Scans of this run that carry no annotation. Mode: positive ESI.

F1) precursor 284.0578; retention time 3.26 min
mass/charge	Intensity
261.042	100
284.057	21
186.149	13
243.031	10
187.005	8
225.022	8
275.059	6
67.055	3
279.054	3
72.937	2
128.964	2

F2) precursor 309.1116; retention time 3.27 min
mass/charge	Intensity
245.070	100
263.081	47
227.060	30
268.086	18
245.045	5
246.072	4
69.045	4
262.785	4
290.174	4
290.211	4
99.044	3

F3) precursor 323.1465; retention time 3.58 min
mass/charge	Intensity
323.147	100
69.045	5
304.227	4
74.931	3
231.760	3
248.906	3
265.230	3
180.137	3
141.039	2
194.872	2

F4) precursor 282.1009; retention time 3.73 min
mass/charge	Intensity
259.086	100
259.062	99
241.075	56
277.096	55
241.052	17
282.102	17
223.064	7
72.938	6
264.091	6
70.958	6
81.070	5
260.066	5
97.065	5
89.060	5

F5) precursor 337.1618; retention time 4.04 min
mass/charge	Intensity
337.162	100
232.928	12
222.907	2
250.941	2
84.960	2
81.936	2
217.194	2

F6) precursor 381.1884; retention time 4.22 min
mass/charge	Intensity
381.188	100
348.217	2
362.234	2
355.863	2
69.045	1

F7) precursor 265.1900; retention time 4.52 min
mass/charge	Intensity
95.049	100
201.043	92
83.086	75
230.801	67
81.070	61
161.132	58
200.066	58
118.097	57
112.012	56
69.070	56

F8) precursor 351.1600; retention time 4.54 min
mass/charge	Intensity
287.116	100
305.126	79
269.106	32
310.131	25
328.143	14
288.120	4
301.132	4
333.204	3
306.128	3
59.050	2
251.097	2
64.883	2
84.019	2

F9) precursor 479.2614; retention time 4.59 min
mass/charge	Intensity
479.265	100
87.044	7
133.086	6
89.060	5
194.800	5
236.093	5
137.095	4

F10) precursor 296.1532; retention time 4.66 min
mass/charge	Intensity
232.928	100
250.939	43
255.944	27
84.960	27
204.934	25
214.917	20
158.928	19
273.956	12
186.923	12
176.938	9
95.086	4
222.943	4
81.070	4
69.070	3

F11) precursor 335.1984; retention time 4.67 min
mass/charge	Intensity
105.070	100
335.196	62
271.121	29
289.132	9
243.135	7
294.138	6
253.110	4
106.073	3
229.119	3
231.135	3
139.073	2

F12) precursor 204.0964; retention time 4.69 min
mass/charge	Intensity
113.964	100
139.982	81
121.958	66
131.974	31
154.991	29
163.050	8
140.982	6
80.945	4
72.937	3
59.065	3
79.956	3
82.982	3
102.119	3
60.925	3

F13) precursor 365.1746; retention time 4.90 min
mass/charge	Intensity
319.143	100
301.132	92
283.121	43
324.148	26
342.159	15
126.053	9
265.110	9
307.272	8
262.214	8
302.134	6
240.232	6
315.148	5
320.147	5
253.111	4

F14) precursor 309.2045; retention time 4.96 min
mass/charge	Intensity
309.203	100
137.096	12
291.194	12
67.055	7
186.830	6
119.086	6
82.058	5
85.029	5
81.070	5
287.095	5
91.054	5
57.070	5
95.085	5
97.064	5

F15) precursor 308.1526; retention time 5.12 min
mass/charge	Intensity
285.137	100
303.147	30
308.153	26
267.127	13
286.141	5
299.152	4
95.050	3
67.054	3
290.212	2
99.044	2
242.095	2

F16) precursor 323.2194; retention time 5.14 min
mass/charge	Intensity
323.219	100
74.931	12
133.968	8
259.841	7
305.209	7
254.835	6
277.850	6
236.825	6
291.206	6
69.045	6
127.100	6
109.101	5
115.957	5
104.035	5

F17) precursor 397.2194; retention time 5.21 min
mass/charge	Intensity
397.219	100
379.314	24
111.054	3
340.732	3
102.052	2

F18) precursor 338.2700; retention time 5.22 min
mass/charge	Intensity
338.268	100
232.929	14
214.917	5
333.159	5
84.960	5
220.904	4
221.170	4
309.239	4
183.778	3
250.938	3
76.016	3

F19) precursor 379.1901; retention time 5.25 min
mass/charge	Intensity
315.147	100
333.158	90
297.137	40
338.164	26
356.174	18
279.127	8
316.151	8
267.126	8
334.162	6
347.176	4
320.153	4
298.140	3

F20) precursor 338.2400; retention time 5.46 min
mass/charge	Intensity
338.237	100
232.929	31
84.960	16
250.939	13
250.847	9
255.944	7
99.062	6
330.111	6
93.005	6
113.047	6
50.912	5

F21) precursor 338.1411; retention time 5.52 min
mass/charge	Intensity
315.125	100
297.114	89
338.141	43
232.928	17
295.099	16
84.960	9
330.940	5
214.919	5
173.221	4
316.128	4
233.820	4
262.324	4
326.345	4
72.938	4

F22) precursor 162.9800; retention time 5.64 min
mass/charge	Intensity
100.024	100
121.958	67
82.014	29
118.035	27
123.040	27
139.982	17
140.030	14
80.931	12
139.969	11
140.972	10
141.051	7
116.966	6
114.040	5
80.945	4

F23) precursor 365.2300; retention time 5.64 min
mass/charge	Intensity
365.231	100
346.274	47
283.158	24
59.050	13
347.278	11
224.939	11
301.168	9
168.848	6
74.930	6
74.937	5

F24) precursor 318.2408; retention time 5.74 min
mass/charge	Intensity
318.240	100
230.881	15
272.855	14
254.844	11
270.280	11
212.870	5
194.860	4
253.898	4
248.890	3
277.177	3
213.079	3
84.960	3
63.039	2

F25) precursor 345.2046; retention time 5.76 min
mass/charge	Intensity
345.204	100
84.960	21
258.880	20
331.762	6
164.838	5
91.978	5
94.019	4

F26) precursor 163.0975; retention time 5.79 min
mass/charge	Intensity
100.024	100
121.958	59
163.098	33
123.040	30
82.014	30
118.035	27
139.982	14
140.973	9
80.931	9
140.030	9
139.969	9
141.051	8
122.071	5
113.964	4

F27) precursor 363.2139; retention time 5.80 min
mass/charge	Intensity
363.214	100
299.153	20
178.817	5
284.811	5
65.916	3
51.936	3

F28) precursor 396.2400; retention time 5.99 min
mass/charge	Intensity
355.215	100
373.227	64
396.246	32
379.314	26
337.205	24
356.219	12
378.235	6
307.676	3
324.225	3
150.892	3

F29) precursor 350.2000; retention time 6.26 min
mass/charge	Intensity
327.185	100
309.175	42
350.202	26
345.194	13
328.189	6
69.045	5
333.281	4
230.974	3
87.123	3

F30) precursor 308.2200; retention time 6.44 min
mass/charge	Intensity
308.223	100
141.959	15
220.907	14
159.969	13
69.070	13
71.086	12
69.045	10
67.055	10
109.101	10
243.924	9
137.096	9
139.036	8
291.194	8
81.070	7

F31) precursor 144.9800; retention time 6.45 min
mass/charge	Intensity
121.966	100
62.930	22
144.982	15
103.956	14
122.019	4

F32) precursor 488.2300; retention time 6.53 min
mass/charge	Intensity
419.177	100
401.166	47
442.191	27
424.183	9
420.177	7
133.086	5
128.172	5
85.911	4
56.999	4

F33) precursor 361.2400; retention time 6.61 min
mass/charge	Intensity
320.255	100
297.173	11
319.224	10
321.238	7
354.000	5
251.720	5
195.104	5
257.262	5
62.943	5
102.970	4
80.027	4
61.027	4

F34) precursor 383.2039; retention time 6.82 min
mass/charge	Intensity
383.204	100
336.897	11
327.140	7
218.869	6
139.980	6
69.070	5
121.077	5

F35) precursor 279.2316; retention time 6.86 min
mass/charge	Intensity
81.070	100
95.086	91
109.065	79
67.055	57
279.230	57
109.101	48
57.070	43
71.086	41
261.221	39
121.101	31
123.117	27
135.117	25
221.190	25
107.086	24

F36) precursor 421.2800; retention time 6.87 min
mass/charge	Intensity
339.221	100
357.231	90
321.210	43
380.247	28
362.237	14
375.243	14
340.224	8
358.235	8
398.259	5
322.214	5
129.055	5
69.034	5
381.250	2

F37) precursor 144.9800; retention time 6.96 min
mass/charge	Intensity
121.966	100
62.930	21
103.956	15
144.982	15
131.962	2

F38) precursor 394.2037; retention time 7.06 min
mass/charge	Intensity
353.177	100
371.188	93
394.204	52
351.161	23
372.192	11
354.180	5
369.170	4
352.168	4
385.206	4
123.117	2
133.086	2
162.026	2
77.987	2
71.086	2

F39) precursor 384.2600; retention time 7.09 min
mass/charge	Intensity
348.287	100
343.222	20
349.290	10
143.031	4
84.960	4
361.229	3
69.034	3
217.029	3
89.059	3

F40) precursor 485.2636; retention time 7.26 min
mass/charge	Intensity
449.287	100
485.264	23
450.294	4
216.795	4
249.104	3
69.034	3

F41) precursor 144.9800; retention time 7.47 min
mass/charge	Intensity
121.966	100
62.929	22
103.956	19
144.982	14
131.962	3

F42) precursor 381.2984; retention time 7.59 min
mass/charge	Intensity
381.296	100
129.048	27
145.043	27
363.320	7
334.897	4
365.300	4
127.002	3
67.989	3
136.026	3
56.966	3
66.926	2

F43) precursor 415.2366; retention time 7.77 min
mass/charge	Intensity
313.205	100
331.214	38
295.195	29
336.221	28
369.230	13
415.237	11
374.173	10
314.208	10
376.318	9
354.232	8
119.086	8
374.302	7
57.070	3
131.001	3

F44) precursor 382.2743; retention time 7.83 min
mass/charge	Intensity
382.275	100
364.263	14
145.043	7
129.048	7
336.895	5
198.092	5
218.869	2
224.106	1
80.948	1
226.114	1
55.050	1

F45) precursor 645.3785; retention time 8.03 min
mass/charge	Intensity
217.122	100
325.216	37
161.060	33
261.148	22
175.112	9
218.125	7
59.050	4
57.070	4
326.220	3
87.044	3

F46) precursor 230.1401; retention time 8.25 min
mass/charge	Intensity
230.142	100
148.087	27
189.114	23
211.126	21
188.118	8
172.087	6
118.949	6
211.946	6
184.051	4

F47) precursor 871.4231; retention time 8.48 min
mass/charge	Intensity
403.215	100
252.865	40
371.224	38
501.115	30
338.904	15
426.229	10
226.850	9
404.217	9
685.913	9
117.091	8
818.609	8
395.906	7
651.794	7
73.968	7

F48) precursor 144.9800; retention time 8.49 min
mass/charge	Intensity
121.966	100
103.956	22
62.929	21
144.982	13
131.962	4

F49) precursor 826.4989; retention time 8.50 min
mass/charge	Intensity
329.242	100
88.997	34
59.050	20
432.190	20
446.173	19
162.907	11
826.506	10
330.243	8
189.994	6
393.926	6
155.047	5
473.284	5
99.080	5
258.716	5

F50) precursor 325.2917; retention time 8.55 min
mass/charge	Intensity
93.037	100
75.026	66
325.291	39
116.053	37
261.895	30
233.900	23
284.294	16
284.910	12
243.884	10
116.972	8
238.878	6
107.052	5
256.916	2
83.086	2

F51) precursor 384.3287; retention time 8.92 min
mass/charge	Intensity
384.329	100
92.053	14
80.948	11
337.897	3
97.852	1

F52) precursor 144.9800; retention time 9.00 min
mass/charge	Intensity
121.966	100
103.956	23
62.929	22
144.982	13
131.962	4

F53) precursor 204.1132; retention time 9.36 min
mass/charge	Intensity
113.964	100
154.990	31
131.974	30
72.937	7
90.948	3
127.980	3
163.098	3
164.082	2
114.967	2

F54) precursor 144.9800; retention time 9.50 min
mass/charge	Intensity
121.966	100
62.929	21
103.956	19
144.982	15
131.962	3

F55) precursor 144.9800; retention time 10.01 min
mass/charge	Intensity
121.966	100
62.929	22
103.956	21
144.982	14
131.962	3

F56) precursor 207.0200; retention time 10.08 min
mass/charge	Intensity
115.964	100
133.975	21
156.991	20
184.002	9
165.991	7
207.018	5
116.972	4
129.980	3
142.975	2

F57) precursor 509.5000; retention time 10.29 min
mass/charge	Intensity
254.248	100
282.279	97
281.294	33
253.264	23
271.274	23
299.306	20
226.217	17
310.310	13
243.243	5
166.943	4
255.253	4
385.257	4
115.964	4
411.768	4

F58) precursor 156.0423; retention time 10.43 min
mass/charge	Intensity
156.042	100
115.964	60
133.975	19
74.938	18
91.000	16
74.097	15
114.017	13
130.063	13
92.948	9
112.053	4
73.954	4
113.963	4
132.990	3
100.006	3

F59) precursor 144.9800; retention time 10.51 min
mass/charge	Intensity
121.966	100
62.929	24
103.956	21
144.982	15
131.962	3

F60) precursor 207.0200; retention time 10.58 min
mass/charge	Intensity
115.964	100
133.975	21
156.991	18
184.002	9
165.991	6
207.018	4
116.972	4
129.980	3

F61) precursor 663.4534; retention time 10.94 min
mass/charge	Intensity
495.265	100
439.203	72
551.329	44
383.139	39
57.070	29
327.078	22
607.389	22
496.268	16
552.336	8
59.050	7
422.768	5
354.663	5
119.966	5
82.091	4

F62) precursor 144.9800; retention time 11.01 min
mass/charge	Intensity
121.966	100
62.929	22
103.956	19
144.982	15
131.962	3

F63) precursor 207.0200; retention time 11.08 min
mass/charge	Intensity
115.964	100
133.975	21
156.991	20
184.002	9
207.018	6
165.991	5
116.972	4
129.980	3
138.980	2
142.975	2

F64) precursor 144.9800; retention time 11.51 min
mass/charge	Intensity
121.966	100
62.930	23
103.956	22
144.982	15
131.962	3

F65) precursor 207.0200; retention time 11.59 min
mass/charge	Intensity
115.964	100
133.975	22
156.991	20
184.002	9
165.991	6
207.018	6
116.972	5
129.980	3
138.980	2

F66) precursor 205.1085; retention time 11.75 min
mass/charge	Intensity
113.964	100
131.974	29
154.990	28
205.109	8
72.937	8
163.098	5
164.082	4
127.979	3
164.094	3
90.948	3

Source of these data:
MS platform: Q Exactive
Run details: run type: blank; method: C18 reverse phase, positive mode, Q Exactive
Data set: ONR Primary - plasma
Keywords: sleep, GNPS, plasma, metabolomics
